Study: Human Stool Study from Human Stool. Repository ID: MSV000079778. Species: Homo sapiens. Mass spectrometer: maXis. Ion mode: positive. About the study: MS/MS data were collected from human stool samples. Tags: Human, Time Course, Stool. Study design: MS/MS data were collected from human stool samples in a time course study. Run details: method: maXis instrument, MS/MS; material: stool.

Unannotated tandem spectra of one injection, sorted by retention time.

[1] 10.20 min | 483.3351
>20%: 173.1273 187.1426 233.1505 191.1727 247.1632 161.1256 121.0995 147.1107 109.0967 133.0990 105.0678 437.3134 163.1496 188.1427

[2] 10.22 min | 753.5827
>20%: 357.2693 359.2850 339.2600 358.2733 360.2874 375.2801
5-20%: 341.2727 195.1320 149.1285 135.1136 249.1794 163.1436 177.1586 175.1435

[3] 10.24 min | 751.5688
>20%: 357.2694 359.2847 358.2716 339.2597 375.2779
5-20%: 135.1141 341.2751 360.2876 195.1335 149.1284 209.1488 340.2619 163.1440 161.1290

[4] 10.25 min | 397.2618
>20%: 149.1277 359.2886 323.2649 135.1117 121.0992 341.2714 163.1451 147.1143 123.1143 161.1288 263.1935 189.1597 107.0842 95.0828

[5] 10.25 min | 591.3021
>20%: 301.1474 180.0971 303.1622 302.1505
5-20%: 299.1319 319.2138 343.1618 466.2269 300.1354 181.0997 293.2116 589.3732 304.1649 464.2031

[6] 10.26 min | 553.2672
>20%: 553.2687
5-20%: 551.3426 509.2431 535.2568 147.1122 453.2506 510.2435 551.4453 413.2010
<5%: 433.2325 135.1125 149.1250 438.2272 445.2134

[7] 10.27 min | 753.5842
>20%: 359.2850 357.2707 358.2749 360.2887 195.1329 149.1295 339.2623
5-20%: 323.2665 249.1781 341.2729 163.1441 375.2810 177.1579 209.1496

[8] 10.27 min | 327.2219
>20%: 327.2213 97.1000
5-20%: 325.2552 325.2100 248.2339 283.2255 165.0738 123.0758 232.0917 177.1627 298.0052 209.0756 215.0936 257.1471

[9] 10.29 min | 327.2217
>20%: 327.2195 325.2106
5-20%: 95.0892 111.0767 149.1291 185.0401 208.0911 230.8973 103.0517 106.0301 121.1020 191.1051 122.9679 164.1660

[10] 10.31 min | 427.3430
>20%: 165.0878 324.3171 205.1212 166.0909 339.2137
5-20%: 151.0712 149.0891 133.0966 321.1978 357.2206 149.1280 267.1607 203.1333 175.0684

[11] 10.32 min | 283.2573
>20%: 135.1134 149.1287 107.0832 121.0988 95.0839 163.1438 109.0992 139.1087 97.0632 93.0688 153.1230 177.1580 97.0988
5-20%: 111.0785

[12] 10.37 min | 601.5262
>20%: 283.2567 265.2465 247.2363 149.1288 163.1440 135.1138
5-20%: 284.2598 167.1391 153.1234 266.2496 139.1087 181.1545 195.1694 248.2394

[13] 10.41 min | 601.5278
>20%: 283.2564 265.2463 247.2356 284.2596
5-20%: 153.1228 149.1284 266.2488 167.1390 139.1083 163.1440 135.1139 248.2385 181.1533 177.1592

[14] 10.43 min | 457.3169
>20%: 165.0863 457.3175
5-20%: 166.0873 455.3014 137.0941 135.1149 227.1744
<5%: 93.0647 158.1478 150.1304 340.2185 217.1125 199.1471 170.9841

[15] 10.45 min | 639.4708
>20%: 357.2216 339.2123 375.2301 639.4764 340.2125 321.2080
5-20%: 358.2225 341.2021 327.2145 637.3790 343.2123 322.2033 358.2721 273.1798

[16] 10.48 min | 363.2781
>20%: 363.2749
5-20%: 357.2197 109.0984 151.1406 321.2078 339.2093 346.3134 107.0502 325.1960 328.2523 361.2945 187.0577 361.2671 138.0529

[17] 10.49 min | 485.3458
>20%: 485.3469 321.2650
5-20%: 173.1246 131.0830 398.2966 482.2589 188.0668 119.0810 443.2949 483.3304 483.2923 225.1013 211.1342 373.2243

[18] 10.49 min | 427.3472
>20%: 165.0870
5-20%: 339.2107 166.0909 205.1175 357.2236 107.0860 151.0732 111.0777 133.0961 109.0973 137.0960 177.1582 149.1224 163.0684

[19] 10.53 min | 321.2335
>20%: 321.2333 287.2264 107.0821 191.1755 174.1298 201.1585
5-20%: 109.1018 269.2174 265.2481 190.1338 305.2458 121.0972 190.1612 287.2881

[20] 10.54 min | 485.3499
>20%: 485.3492 321.2704
5-20%: 322.2740
<5%: 195.1255 175.1449 227.1045 281.2258 357.2246 131.0857 483.3699 341.9412 396.2376 431.3219 161.0965

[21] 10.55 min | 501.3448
>20%: 501.3457 499.3564
5-20%: 336.2503 173.1268 135.1170
<5%: 165.0906 480.2937 499.7918 201.1902 355.2078 151.1117 482.3302 485.3295 358.8171

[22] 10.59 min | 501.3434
>20%: 501.3447 499.3646 159.1093
5-20%: 147.1139 268.1638 499.3166 133.0990 498.3539 435.3389 339.2139 196.8297 381.1074 191.1792 245.1462

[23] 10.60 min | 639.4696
>20%: 339.2122 349.2651 357.2232 348.2088 327.2193 341.2050 343.2172 359.2225 350.2641 358.2213 373.2197 514.3340 340.2205 337.2692

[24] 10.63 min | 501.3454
>20%: 501.3521 499.3668
5-20%: 417.3110 339.2104 417.2014 233.0531 365.1364 461.1724 382.1176 264.9903 499.4249 149.0807 121.0906 321.2754

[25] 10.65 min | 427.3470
>20%: 165.0873 166.0886
5-20%: 205.1165 133.0997 137.0924 357.2265 203.1715 151.0750 147.1188 137.1284 163.0739 339.2102
<5%: 175.1489 95.0834

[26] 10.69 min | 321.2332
>20%: 321.2328
5-20%: 145.0955 201.1614 165.0851 305.2386 287.2255 151.1115 269.2182 179.1337 173.1330 150.0895 288.2455 177.1245 215.1763

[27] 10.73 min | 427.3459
>20%: 165.0872 189.1604 203.1724
5-20%: 135.1163 205.1202 147.1153 107.0810 119.0814 166.0843 149.1329 217.1059 162.0110 191.1723 201.1549

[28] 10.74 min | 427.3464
>20%: 165.0863
5-20%: 205.1183 137.0917 166.0898 177.1564 133.0982 109.0961 161.1299 219.1306 287.1835 191.0970 179.1767 191.1724 149.1335

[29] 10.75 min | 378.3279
>20%: 360.3197 304.2597
5-20%: 107.0853 287.2323 95.0813 361.3223 290.2419 149.1294 163.1481 121.1004 305.2723 264.2215 269.2185 362.3154

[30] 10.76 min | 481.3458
>20%: 165.0868 321.2696
5-20%: 317.2390 161.1278 179.1001 149.1307 166.0904 95.0815 163.1464 479.3297 387.2753 463.3267 165.1292 230.1369

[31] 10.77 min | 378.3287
>20%: 360.3165 361.3230 135.1151 337.1990 107.0834
5-20%: 121.0989 177.1259 250.2088 109.1008 222.1873 175.1404 131.0805 264.2237 278.2502

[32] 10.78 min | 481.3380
>20%: 165.0872 321.2731 177.0883 166.0907
5-20%: 245.1372 205.1114 355.2069 367.2968 317.2306 427.3517 479.1049 125.1553 163.0662 453.1483

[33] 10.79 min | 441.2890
>20%: 441.2892 165.0854
5-20%: 109.0998 149.0872 301.2140 121.0951 187.0005 177.1208 355.2057 337.1998 163.1365 163.0222 177.0838 177.1578

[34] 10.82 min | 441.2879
>20%: 441.2867 165.0868 149.1292 147.1143 121.0983 135.1148 203.1710 159.1194 151.0733 356.2134
5-20%: 355.2055 199.0474 143.0772 205.1207

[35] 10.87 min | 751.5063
>20%: 749.2770 590.4075 548.2632 578.1400 377.1268 395.1383 579.1453 591.4095 608.4225 592.4193 194.1226 396.1466 547.2560 376.1159

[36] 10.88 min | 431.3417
>20%: 151.0720
5-20%: 152.0749 221.1124 217.1165 431.3417 175.1054 177.0871 205.1156
<5%: 231.1370 191.1025 203.1007 165.0881 175.0694 413.3228

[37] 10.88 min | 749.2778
>20%: 578.1424 749.2736 395.1382 548.2631 579.1427 377.1291 239.9983 590.4048 225.0102
5-20%: 547.2531 194.1224 549.2698 378.1344 309.0628

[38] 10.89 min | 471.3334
>20%: 471.3329
5-20%: 225.1464 339.1457 129.0995 221.1705 333.2451 184.1003 261.0892 233.1287 469.3179 121.0993 197.0725 175.1390 196.0526

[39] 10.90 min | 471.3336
>20%: 471.3375 321.2622
5-20%: 165.1301 149.1340 131.0865 135.1127 341.2355 125.8299 443.2339 159.1144 297.1450 239.1121 417.3471 436.6923

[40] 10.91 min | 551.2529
>20%: 551.2554 523.2564 524.2614
5-20%: 495.2636 451.2445 536.2186 522.2488 508.2308 496.2582 408.2139 525.2775
<5%: 449.2180 436.2172 411.3444

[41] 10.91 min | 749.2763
>20%: 749.2784 578.1422 377.1271 548.2568 194.1229 590.4086 579.1492 239.9971
5-20%: 547.2587 395.1377 549.2552 378.1318 321.2293 591.4011

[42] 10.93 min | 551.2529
>20%: 551.2524 523.2580 495.2646
5-20%: 524.2613 496.2652 449.2094 536.2350 451.2354 480.2488 435.2210 408.2256
<5%: 525.2663 463.2010 422.2303

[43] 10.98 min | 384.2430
>20%: 135.0407
5-20%: 131.0467 384.2445 123.0406 283.1628 161.0556 145.0618 107.0473 187.0778 103.0534 159.0411 136.0462 149.0535 145.0967

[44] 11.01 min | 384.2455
>20%: 135.0414 131.0440 161.0561
5-20%: 147.0763 133.0611 107.0486 384.2460 187.0731 313.2092 136.0424 173.0589 103.0529 132.0535 166.1174

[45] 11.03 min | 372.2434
>20%: 135.0413 177.0503 112.0746 135.1085 162.0548 133.0637 107.0457 372.2459 212.0088 330.2437 187.1496 173.1301 197.0781 357.2331

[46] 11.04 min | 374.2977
>20%: 374.2979 107.0480
5-20%: 135.0464 372.2343 147.0819 107.0663 119.0818 261.2146 281.8826 121.0964 248.9957 290.2161 108.0433 90.0712

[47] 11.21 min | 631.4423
>20%: 631.4391 629.4301 331.2179 353.2273 335.2545 327.2256
5-20%: 333.2337 301.2112 510.1300 321.2260 335.1714 613.4205 323.1873 53.9506

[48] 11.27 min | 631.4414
>20%: 629.4265 631.4409 331.2144 335.2567 327.2244 613.4373 336.2597 321.2361 470.2839 317.1813
5-20%: 354.2235 207.1332 318.0878 469.3579

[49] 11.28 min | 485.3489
>20%: 485.3479
5-20%: 483.3450 482.3766 123.1114 322.2776 479.2448 130.1589 177.1261 213.0874 258.1560 137.1371 133.0801 177.0468 237.1005

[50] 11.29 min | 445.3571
>20%: 165.0872
5-20%: 166.0913 177.0878 203.0996 189.0840 137.0920
<5%: 217.1177 165.1223 443.3178 191.1009 204.1052 177.1208 109.1000 151.0742

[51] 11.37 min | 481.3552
>20%: 481.3571 165.0860 293.2869
5-20%: 479.3269 452.3394 222.2310 329.2336 107.0851 150.9387 166.0986 308.3268 177.0921 181.0910 478.3889

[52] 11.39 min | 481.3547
>20%: 481.3567 479.3205 165.0863 348.3267
5-20%: 191.0963 203.0956 313.2428 317.1621 221.1476 441.1411 324.6518 271.1693 124.0772 312.2375

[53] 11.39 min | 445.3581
>20%: 165.0870
5-20%: 111.0764 293.2811 137.0860 166.0902 179.1054 107.0856 151.0668 109.0993 149.0946 235.1295 445.3576 121.0986 203.1024

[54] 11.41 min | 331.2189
>20%: 331.2166
5-20%: 329.2365 203.0961 123.0832 121.1058 151.1124 97.0732 189.0974 180.8685 185.1953 148.9892 173.1240 107.0822 166.0903

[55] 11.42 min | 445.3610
>20%: 165.0866 166.0925
5-20%: 136.0744 137.0921 329.1008 149.0936 285.1642 203.1103 150.0970 293.2749 443.3379 178.1123 331.2131 405.1962

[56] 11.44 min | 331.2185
>20%: 331.2169 329.2377 133.0989
5-20%: 184.1282 153.1225 151.1489 243.1939 110.0092 97.0966 119.0828 95.0741 254.0944 311.1887 91.0571

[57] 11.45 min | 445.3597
>20%: 165.0885
5-20%: 149.0918 166.0868 109.1042 135.1106 185.1221 205.1188 151.0705 205.1833 230.9955 234.9973 443.3216 157.0957 205.9340

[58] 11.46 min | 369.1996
>20%: 369.2012 177.0475
5-20%: 145.0250 161.0573 174.9881 253.0019 145.0531 111.1021 172.9921 180.9454 327.2212 165.0616 177.1236 117.0308

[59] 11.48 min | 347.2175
>20%: 143.0128 104.9982 133.0277 115.0187 89.0058
5-20%: 105.9975 134.0339 161.0243 119.0131 309.1955 199.0144 105.0240 145.0091 162.0232

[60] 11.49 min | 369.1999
>20%: 369.2013 177.0507
5-20%: 145.0251 180.9428 137.0558 167.0339 327.2201 134.0358 213.1543 221.1416 229.0411 157.0655 175.1083 352.2141
